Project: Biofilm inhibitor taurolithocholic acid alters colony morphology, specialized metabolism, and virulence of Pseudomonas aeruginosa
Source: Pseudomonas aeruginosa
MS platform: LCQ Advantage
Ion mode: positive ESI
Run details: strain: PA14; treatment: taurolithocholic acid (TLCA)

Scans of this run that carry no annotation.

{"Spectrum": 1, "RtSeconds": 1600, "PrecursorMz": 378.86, "mz": [361.80, 361.18, 314.00, 281.21, 280.49, 249.87, 232.14], "intensity": [55, 15, 1, 3, 1, 100, 1]}

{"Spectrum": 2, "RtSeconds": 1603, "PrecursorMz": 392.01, "mz": [279.76, 278.75, 278.04, 260.53, 259.54, 180.84, 168.06, 166.76, 165.83, 162.87, 150.00, 149.02, 112.71], "intensity": [1, 68, 2, 16, 4, 4, 2, 55, 2, 2, 4, 100, 1]}

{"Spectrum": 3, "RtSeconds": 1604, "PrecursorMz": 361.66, "mz": [361.80, 327.12, 326.49, 319.12, 301.76, 291.05, 287.85, 279.93, 267.05, 254.63, 249.87, 244.95, 241.82, 240.47, 238.06, 214.87, 200.13, 171.67, 162.82], "intensity": [6, 2, 4, 5, 16, 10, 21, 13, 6, 22, 100, 4, 9, 6, 7, 15, 15, 9, 10]}

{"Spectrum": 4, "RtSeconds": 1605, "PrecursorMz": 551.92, "mz": [541.90, 540.59, 535.19, 534.04, 529.14, 523.27, 516.29, 515.02, 508.24, 505.12, 490.57, 471.68, 462.77, 456.54, 439.30, 426.37, 422.98, 411.70, 394.74, 363.01, 304.72, 233.12], "intensity": [30, 34, 68, 38, 53, 76, 30, 33, 24, 67, 29, 42, 23, 75, 71, 34, 37, 69, 100, 72, 49, 30]}

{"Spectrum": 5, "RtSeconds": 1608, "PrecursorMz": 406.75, "mz": [404.73, 402.89, 399.23, 390.37, 388.96, 374.65, 366.80, 364.54, 360.94, 356.87, 298.94, 293.87, 284.67, 275.87, 260.76, 257.10, 255.22, 238.99, 212.10, 203.78, 166.69, 148.94], "intensity": [48, 16, 8, 28, 100, 34, 16, 92, 23, 12, 58, 45, 46, 19, 14, 27, 81, 71, 66, 34, 67, 60]}

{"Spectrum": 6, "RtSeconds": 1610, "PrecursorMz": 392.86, "mz": [374.91, 352.46, 351.00, 279.76, 278.68, 277.70, 262.54, 261.70, 260.80, 259.79, 182.82, 181.74, 180.76, 168.78, 167.79, 166.80, 166.11, 163.19, 150.08, 149.04, 113.78, 112.81], "intensity": [5, 1, 1, 57, 24, 2, 2, 8, 9, 2, 1, 2, 6, 1, 21, 45, 4, 2, 42, 100, 2, 2]}

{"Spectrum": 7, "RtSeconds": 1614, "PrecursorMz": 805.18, "mz": [805.39, 790.87, 762.98, 759.13, 741.63, 725.15, 717.06, 673.03, 631.38, 613.66, 608.96, 605.09, 586.79, 448.26, 414.13, 413.11, 412.44, 371.08, 357.17, 356.07], "intensity": [5, 4, 4, 3, 5, 2, 4, 6, 2, 6, 2, 1, 6, 3, 72, 100, 2, 2, 1, 4]}

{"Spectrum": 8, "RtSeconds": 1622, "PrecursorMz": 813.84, "mz": [799.41, 794.99, 784.13, 752.25, 706.56, 695.97, 685.17, 672.91, 665.21, 650.17, 629.88, 625.46, 618.28, 610.99, 543.97, 513.07, 469.43, 439.48, 414.93, 394.24], "intensity": [11, 22, 100, 10, 7, 22, 26, 62, 19, 31, 43, 75, 39, 35, 56, 5, 43, 26, 91, 31]}

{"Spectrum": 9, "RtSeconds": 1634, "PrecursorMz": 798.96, "mz": [781.24, 766.99, 733.32, 720.31, 691.91, 687.36, 669.15, 655.55, 642.44, 581.43, 575.28, 560.59, 514.18, 473.34, 425.31], "intensity": [17, 9, 79, 53, 30, 7, 16, 14, 36, 5, 27, 100, 18, 13, 12]}

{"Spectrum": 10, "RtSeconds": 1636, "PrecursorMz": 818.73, "mz": [818.39, 811.42, 803.76, 800.47, 773.28, 755.01, 696.22, 689.22, 687.22, 681.83, 647.18, 625.51, 535.28, 534.53, 502.86, 488.83, 445.12, 443.42, 428.09, 425.76, 335.04], "intensity": [43, 20, 58, 60, 21, 100, 87, 76, 13, 14, 28, 28, 19, 44, 60, 12, 4, 32, 34, 65, 15]}

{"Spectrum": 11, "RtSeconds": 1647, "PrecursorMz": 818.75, "mz": [805.36, 772.17, 755.50, 754.11, 751.23, 747.95, 686.07, 674.65, 631.34, 624.84, 507.75, 492.04, 465.32, 451.58, 401.15], "intensity": [31, 100, 33, 6, 15, 6, 8, 15, 5, 62, 54, 13, 29, 30, 13]}

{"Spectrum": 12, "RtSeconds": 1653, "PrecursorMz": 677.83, "mz": [677.80, 630.51, 599.04, 597.73, 596.48, 594.32, 591.61, 581.22, 566.97, 566.07, 565.11, 564.39, 562.96, 508.16, 497.75, 469.15, 453.07, 434.76, 426.34, 384.86, 318.51, 304.21], "intensity": [22, 8, 10, 5, 100, 5, 10, 10, 12, 5, 69, 14, 6, 5, 6, 12, 23, 5, 4, 6, 8, 5]}

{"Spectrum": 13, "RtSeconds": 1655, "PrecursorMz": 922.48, "mz": [922.70, 912.59, 905.23, 904.29, 889.43, 887.69, 869.34, 851.13, 808.65, 751.62, 741.61, 737.13, 631.29, 612.89, 607.33, 593.35, 589.03, 583.46, 519.26, 515.86, 434.87, 272.13], "intensity": [62, 58, 26, 31, 32, 47, 100, 20, 22, 54, 20, 20, 86, 18, 79, 92, 68, 18, 21, 26, 30, 25]}

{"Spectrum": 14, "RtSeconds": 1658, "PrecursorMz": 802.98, "mz": [802.87, 772.14, 766.32, 758.36, 749.05, 738.99, 720.27, 691.66, 684.18, 676.53, 645.31, 588.09, 577.58, 562.94, 527.58, 489.24, 470.67, 463.38, 441.27, 413.38, 370.40, 229.30], "intensity": [100, 34, 18, 21, 11, 47, 6, 15, 47, 10, 64, 51, 60, 30, 23, 14, 51, 82, 48, 36, 19, 42]}

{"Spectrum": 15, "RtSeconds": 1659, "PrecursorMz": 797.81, "mz": [770.66, 685.08, 650.79, 638.03], "intensity": [47, 4, 92, 100]}

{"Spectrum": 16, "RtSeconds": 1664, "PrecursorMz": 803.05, "mz": [803.05, 785.95, 758.08, 756.03, 725.32, 689.79, 676.33, 669.90, 645.57, 642.49, 599.68, 564.77, 533.28, 517.02, 503.00, 494.73, 492.43, 454.39, 445.38, 428.53, 415.16, 412.84], "intensity": [70, 36, 53, 29, 20, 48, 38, 32, 22, 34, 31, 100, 47, 95, 64, 78, 36, 31, 21, 46, 36, 69]}

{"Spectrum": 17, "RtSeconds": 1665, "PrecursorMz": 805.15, "mz": [771.93, 759.18, 753.57, 740.98, 736.02, 723.92, 702.02, 685.43, 591.01, 572.23, 569.04, 505.42, 492.47, 477.44, 474.52, 451.57, 414.06, 413.08, 397.83, 394.60, 351.15, 300.96], "intensity": [2, 17, 2, 6, 6, 4, 2, 3, 16, 3, 3, 10, 3, 2, 3, 4, 85, 100, 2, 2, 2, 7]}

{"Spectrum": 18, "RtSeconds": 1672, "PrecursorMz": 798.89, "mz": [769.96, 768.84, 760.19, 752.69, 730.15, 687.26, 589.06, 550.96, 540.00, 500.89, 488.40, 468.84, 452.97, 398.12, 320.41], "intensity": [30, 21, 100, 25, 43, 24, 19, 25, 28, 5, 21, 19, 24, 18, 32]}

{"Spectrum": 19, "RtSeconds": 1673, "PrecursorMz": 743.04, "mz": [741.17, 725.00, 723.14, 707.56, 706.36, 700.72, 695.90, 689.31, 630.88, 630.24, 629.57, 623.20, 547.43, 521.15, 509.01, 490.53, 384.95, 366.85, 359.04, 309.22, 293.01, 258.86], "intensity": [20, 14, 53, 38, 36, 24, 74, 45, 54, 20, 38, 100, 47, 14, 46, 48, 29, 32, 21, 17, 39, 17]}

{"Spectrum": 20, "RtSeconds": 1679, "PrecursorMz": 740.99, "mz": [722.61, 708.88, 703.42, 687.23, 673.10, 669.06, 645.39, 628.07, 619.23, 565.07, 551.09, 547.94, 531.21, 494.94, 483.78, 468.01, 402.48, 392.92, 386.15, 347.05, 302.97, 283.07], "intensity": [32, 11, 39, 25, 40, 17, 22, 41, 26, 22, 100, 40, 22, 13, 12, 12, 25, 53, 27, 55, 11, 45]}

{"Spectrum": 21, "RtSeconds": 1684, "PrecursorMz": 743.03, "mz": [724.33, 707.48, 685.97, 658.88, 648.80, 644.50, 633.23, 589.81, 581.94, 575.55, 565.40, 554.03, 547.62, 536.36, 534.08, 503.90, 462.82, 429.12, 398.10, 366.63, 324.94, 250.39], "intensity": [23, 94, 49, 46, 23, 20, 40, 47, 15, 23, 100, 15, 19, 15, 22, 35, 69, 22, 35, 43, 57, 50]}

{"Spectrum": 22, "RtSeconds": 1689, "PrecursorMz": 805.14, "mz": [787.12, 759.08, 757.71, 743.13, 737.24, 717.48, 693.44, 685.47, 677.35, 660.24, 554.15, 546.19, 491.84, 475.05, 429.68, 414.82, 414.04, 413.03, 372.48, 301.06, 285.07, 264.68], "intensity": [18, 11, 3, 4, 4, 7, 3, 5, 3, 2, 5, 5, 3, 2, 4, 2, 93, 100, 2, 3, 12, 3]}

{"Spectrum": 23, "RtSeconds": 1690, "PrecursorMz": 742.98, "mz": [727.18, 723.23, 720.89, 707.54, 705.09, 702.48, 700.70, 648.59, 630.07, 609.10, 592.24, 584.86, 580.91, 573.04, 445.13, 441.38, 413.07, 365.49, 312.96, 284.00, 259.97, 243.18], "intensity": [88, 39, 14, 14, 80, 13, 50, 54, 60, 27, 29, 27, 17, 100, 49, 15, 52, 51, 84, 12, 22, 21]}

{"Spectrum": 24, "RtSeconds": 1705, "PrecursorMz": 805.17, "mz": [787.22, 769.39, 759.38, 743.34, 741.53, 728.97, 685.24, 656.37, 479.75, 414.07, 412.84, 309.99], "intensity": [5, 4, 3, 3, 8, 10, 9, 28, 7, 63, 100, 7]}

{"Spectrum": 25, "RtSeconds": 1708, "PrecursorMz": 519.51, "mz": [502.03, 487.86, 473.74, 462.21, 428.36, 410.78, 383.20, 379.57, 370.39, 367.13, 345.56, 320.74, 317.40, 306.96, 298.51, 295.20, 276.52], "intensity": [16, 20, 28, 100, 42, 12, 5, 54, 92, 9, 58, 5, 28, 16, 13, 54, 48]}

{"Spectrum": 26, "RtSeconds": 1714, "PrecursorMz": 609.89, "mz": [609.57, 560.19, 471.97, 461.85, 418.24, 415.14, 386.17, 384.80, 354.62, 284.85, 283.53, 279.23, 268.85, 267.05, 264.60], "intensity": [6, 16, 26, 72, 32, 19, 37, 5, 100, 50, 45, 27, 38, 15, 12]}

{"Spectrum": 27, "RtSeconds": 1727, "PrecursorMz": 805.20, "mz": [771.94, 759.27, 699.00, 609.26, 432.06, 414.05, 413.02, 300.58], "intensity": [12, 15, 8, 11, 8, 72, 100, 5]}

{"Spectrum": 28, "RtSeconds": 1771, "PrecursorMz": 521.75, "mz": [512.09, 497.09, 409.69, 395.60, 377.52, 365.01, 351.28, 349.97, 342.09, 333.43, 331.08, 308.51, 299.63, 297.64, 288.30, 283.43, 265.93, 259.11, 253.85, 249.94, 232.95, 221.79], "intensity": [14, 11, 52, 100, 25, 38, 36, 9, 10, 15, 13, 6, 12, 7, 18, 13, 9, 7, 8, 10, 15, 9]}

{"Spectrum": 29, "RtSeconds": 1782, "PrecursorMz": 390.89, "mz": [278.70, 260.29, 166.75, 149.00, 112.56], "intensity": [63, 16, 50, 100, 3]}

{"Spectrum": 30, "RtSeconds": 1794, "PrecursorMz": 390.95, "mz": [278.74, 277.86, 260.38, 258.96, 166.75, 149.03, 148.23, 112.61], "intensity": [59, 3, 15, 1, 49, 100, 2, 4]}

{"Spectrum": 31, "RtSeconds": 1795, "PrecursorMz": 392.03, "mz": [279.80, 278.75, 277.63, 260.49, 167.74, 166.74, 150.25, 149.03, 112.62], "intensity": [4, 56, 1, 12, 2, 51, 4, 100, 3]}

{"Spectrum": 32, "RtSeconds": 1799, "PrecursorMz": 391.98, "mz": [279.65, 278.75, 261.44, 260.48, 259.44, 167.84, 166.73, 150.08, 148.98, 120.79, 112.74], "intensity": [3, 59, 4, 15, 2, 2, 51, 4, 100, 1, 3]}
